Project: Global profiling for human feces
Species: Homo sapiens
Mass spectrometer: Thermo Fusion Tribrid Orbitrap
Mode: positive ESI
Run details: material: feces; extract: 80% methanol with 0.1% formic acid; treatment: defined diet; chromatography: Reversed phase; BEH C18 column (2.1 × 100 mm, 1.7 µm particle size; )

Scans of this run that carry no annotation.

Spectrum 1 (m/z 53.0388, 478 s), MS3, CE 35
mz,intensity
51.0231,100
51.5286,62

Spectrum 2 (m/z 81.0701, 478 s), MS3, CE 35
mz,intensity
81.0701,100
53.0389,92

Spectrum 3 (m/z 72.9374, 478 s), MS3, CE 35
mz,intensity
72.9376,100
55.9349,54

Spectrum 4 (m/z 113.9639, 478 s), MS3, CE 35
mz,intensity
72.9374,100
97.8035,58
54.9664,55

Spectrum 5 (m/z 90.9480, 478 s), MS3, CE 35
mz,intensity
72.9371,100
50.6094,50

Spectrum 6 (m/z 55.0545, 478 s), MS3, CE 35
mz,intensity
50.3953,100

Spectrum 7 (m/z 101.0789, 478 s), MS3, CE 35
mz,intensity
50.6336,100
81.2771,99
51.9653,96
83.5416,94
59.0748,91
86.1902,88
65.1607,85
53.6155,83
52.3156,81
54.8007,81
73.4027,80
62.0079,79
80.0902,79
65.9732,78
55.7316,78
65.7134,76
52.6536,76
50.8514,76
52.5292,75
68.8572,75
83.3543,75

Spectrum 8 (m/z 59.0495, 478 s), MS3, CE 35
mz,intensity
55.3487,100
53.5307,81
56.6144,79

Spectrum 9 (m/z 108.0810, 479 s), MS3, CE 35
mz,intensity
108.0809,100
93.0575,40
65.0388,23
67.0544,22
79.0545,15
81.0700,12
91.0547,6
53.0387,5
80.0496,4
77.0392,2
66.0469,2
106.0654,1
95.0495,1
68.0502,1
92.0502,1

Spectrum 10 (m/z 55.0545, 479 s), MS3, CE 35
mz,intensity
51.0232,100
51.5094,79

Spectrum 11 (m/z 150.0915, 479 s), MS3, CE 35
mz,intensity
108.0810,100
150.0914,75
55.0180,10
107.0734,9
122.0965,7
106.0646,4
67.0546,3
132.0802,3
105.0696,3
79.0546,2

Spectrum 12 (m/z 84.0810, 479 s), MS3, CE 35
mz,intensity
84.0810,100
56.0497,39
55.0548,9
82.0658,8
67.0547,3
66.9190,2

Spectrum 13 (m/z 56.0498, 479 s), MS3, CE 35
mz,intensity
55.5544,100

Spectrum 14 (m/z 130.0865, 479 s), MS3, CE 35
mz,intensity
78.8807,100

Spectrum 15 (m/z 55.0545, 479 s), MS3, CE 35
mz,intensity
51.5378,100
52.1235,79

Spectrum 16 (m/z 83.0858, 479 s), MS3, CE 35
mz,intensity
65.4462,100
76.3686,99

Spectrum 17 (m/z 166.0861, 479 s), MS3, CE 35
mz,intensity
124.0760,100
122.4601,44
85.0042,41

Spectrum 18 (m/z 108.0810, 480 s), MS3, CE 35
mz,intensity
108.0810,100
93.0574,40
65.0386,27
67.0547,20
79.0548,15
81.0705,14
53.8153,5
65.8441,5

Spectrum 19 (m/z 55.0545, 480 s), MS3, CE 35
mz,intensity
51.0238,100

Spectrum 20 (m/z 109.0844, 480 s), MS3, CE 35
mz,intensity
109.0843,100
93.0576,54
67.0548,30
94.0610,29
65.0388,24
81.0704,19
68.0580,18
66.0419,16
79.0550,14
93.9617,9
66.0345,8

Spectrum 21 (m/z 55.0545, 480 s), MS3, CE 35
mz,intensity
52.7638,100

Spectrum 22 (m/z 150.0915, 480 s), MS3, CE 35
mz,intensity
108.0810,100
150.0914,97
107.0729,11
122.0969,10
148.1841,6
67.0549,4
105.0710,4
146.9790,3
65.1652,3

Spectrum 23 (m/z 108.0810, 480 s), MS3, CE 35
mz,intensity
108.0810,100
93.0574,49
67.0546,27
65.0389,26
79.0546,20
81.0704,17
53.0390,9
98.4629,6
96.8060,6
93.0129,6

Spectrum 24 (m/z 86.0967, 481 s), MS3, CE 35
mz,intensity
54.4292,100
59.3026,97

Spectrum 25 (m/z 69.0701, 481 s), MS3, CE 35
mz,intensity
67.2318,100
66.4566,97
54.4358,96
51.3486,93
56.8047,90
53.1419,87
61.7686,86

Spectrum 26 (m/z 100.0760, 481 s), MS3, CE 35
mz,intensity
100.0757,100
56.0498,51
58.8361,12

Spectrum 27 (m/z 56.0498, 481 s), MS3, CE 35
mz,intensity
56.0497,100
50.9680,55

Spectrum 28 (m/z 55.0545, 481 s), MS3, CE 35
mz,intensity
52.1706,100
52.2783,100

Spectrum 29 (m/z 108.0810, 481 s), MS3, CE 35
mz,intensity
108.0811,100
93.0574,54
65.0390,18
67.0546,18
79.0546,12
81.0703,7
100.7446,5
94.0206,5
91.9568,4

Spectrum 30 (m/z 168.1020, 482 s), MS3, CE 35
mz,intensity
108.0810,100
148.1777,14
168.0995,11
122.0978,10
96.0813,10
122.7655,9
71.8549,8
69.3833,8
53.2568,7

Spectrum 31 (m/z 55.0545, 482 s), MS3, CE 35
mz,intensity
50.0332,100
51.3188,99
50.7532,87
52.4355,86
51.3005,85
53.2232,84
52.7059,81

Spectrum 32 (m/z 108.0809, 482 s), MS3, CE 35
mz,intensity
91.1888,100
68.5278,86
50.8129,86
58.0106,86
52.8783,82
54.8543,81
61.2752,81
78.5516,79
50.7390,79
55.0923,79
54.0951,78
91.9247,78
87.2806,78
94.7437,78
51.0749,77
64.9512,76
70.3128,76
55.1582,76
92.9575,76
52.5528,76
78.7290,75
62.0492,75
100.9509,68

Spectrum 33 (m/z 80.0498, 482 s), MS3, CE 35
mz,intensity
66.1433,100
78.4366,96
65.8452,92
55.1275,88
72.5418,84

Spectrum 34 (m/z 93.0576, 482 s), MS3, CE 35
mz,intensity
93.0577,100
90.6189,90
61.6236,84
90.6847,80
56.7167,80
83.4263,79
50.4962,77
59.0339,73
90.4139,71
90.9164,70
80.3781,70
51.4243,69
57.8954,68
63.2303,67
77.1382,66
77.1494,66
58.1912,66
57.0030,65
59.7008,65
53.7028,63
65.4067,62

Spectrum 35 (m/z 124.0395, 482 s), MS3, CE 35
mz,intensity
124.0395,100
80.0497,48
78.0341,27
96.0446,12
63.3629,6
56.9465,6
64.2315,5

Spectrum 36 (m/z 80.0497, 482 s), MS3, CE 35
mz,intensity
80.0497,100
53.0387,14
50.7837,2

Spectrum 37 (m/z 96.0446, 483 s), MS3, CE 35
mz,intensity
96.0445,100
78.0340,18
68.0495,10
63.4157,5
52.1900,5

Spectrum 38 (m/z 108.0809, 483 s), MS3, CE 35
mz,intensity
108.0810,100
93.0577,42
67.0543,18
65.0390,16
74.3699,10

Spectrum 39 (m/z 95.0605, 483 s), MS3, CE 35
mz,intensity
75.5977,100
54.0854,95
51.9502,90
95.0604,88
65.0011,85
70.7898,83
67.4236,83
56.1648,82
83.5975,81
53.0025,79
79.2791,78
61.2932,78
58.4466,75
76.1583,73
60.8382,72
54.5840,72
67.4143,71
63.3617,70

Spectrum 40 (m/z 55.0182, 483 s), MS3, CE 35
mz,intensity
53.3282,100
51.7821,96
50.7565,90
52.7000,89
51.1129,86
51.4920,75

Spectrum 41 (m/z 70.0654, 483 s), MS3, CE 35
mz,intensity
70.0655,100
61.8200,8

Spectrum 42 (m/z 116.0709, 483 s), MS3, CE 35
mz,intensity
104.0705,100
103.6953,98
64.7426,96

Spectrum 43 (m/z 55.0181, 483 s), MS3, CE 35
mz,intensity
52.2444,100

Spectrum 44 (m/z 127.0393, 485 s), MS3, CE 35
mz,intensity
127.0389,100
53.0389,12
109.0277,9
102.9832,7

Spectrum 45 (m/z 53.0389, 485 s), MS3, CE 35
mz,intensity
51.0232,100

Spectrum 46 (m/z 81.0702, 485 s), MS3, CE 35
mz,intensity
53.0389,100
79.0547,89
81.0707,83
57.7480,68
51.3437,56

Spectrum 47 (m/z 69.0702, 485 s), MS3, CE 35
mz,intensity
61.2775,100

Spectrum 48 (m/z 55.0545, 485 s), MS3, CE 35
mz,intensity
50.1488,100
51.0388,94
52.3035,73

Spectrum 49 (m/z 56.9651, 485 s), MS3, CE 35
mz,intensity
56.9650,100
55.2346,76

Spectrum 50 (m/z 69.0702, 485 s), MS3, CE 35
mz,intensity
50.5276,100
64.4592,88
55.8181,82
58.6957,82

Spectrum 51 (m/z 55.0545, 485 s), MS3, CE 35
mz,intensity
50.1575,100
